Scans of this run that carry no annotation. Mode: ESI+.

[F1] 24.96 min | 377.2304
strong (>30%): 156.137 324.025
medium (5-30%): 361.064 377.225 270.995 297.242 100.075 272.993 295.201 57.070 295.186 336.177
weak (<5%): 359.087 342.019

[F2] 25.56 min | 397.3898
strong (>30%): 315.165 60.058 338.339
medium (5-30%): 321.319 303.298 322.314 339.343 379.239 356.191 245.089 183.047 310.168 339.363 186.999

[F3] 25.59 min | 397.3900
strong (>30%): 60.058 338.342 315.167
medium (5-30%): 321.311 339.358 356.191 339.339 379.295 311.161 212.207 172.993 321.325 175.000 341.255

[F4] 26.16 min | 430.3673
strong (>30%): 342.018 60.058 341.022 311.287
medium (5-30%): 289.175 342.040 355.075 266.996 412.054 210.944 208.958 412.312 342.098 325.995

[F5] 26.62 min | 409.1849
strong (>30%): 172.115
medium (5-30%): 204.089 116.053
weak (<5%): 57.072

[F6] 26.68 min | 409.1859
strong (>30%): 172.115
medium (5-30%): 204.088 116.052
weak (<5%): 57.073

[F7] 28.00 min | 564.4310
strong (>30%): 193.017 120.994 289.180
medium (5-30%): 379.213 211.030 361.207 547.416 85.099 102.983
weak (<5%): 111.117 167.173 167.190 289.206 57.073

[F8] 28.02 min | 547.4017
strong (>30%): 120.995 193.015
medium (5-30%): 289.182 102.984 211.032 97.105
weak (<5%): 361.209 167.173 289.192 71.090 55.024 211.021

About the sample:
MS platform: TripleTOF 5600
Study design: Aspergillus sydowii was grown at optimal (1 M) and saturated (5.13 M) NaCl to study the metabolome under hypersaline stress. Culture supernatants were compared with their matching salt media controls without the fungus.
Run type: blank
Method: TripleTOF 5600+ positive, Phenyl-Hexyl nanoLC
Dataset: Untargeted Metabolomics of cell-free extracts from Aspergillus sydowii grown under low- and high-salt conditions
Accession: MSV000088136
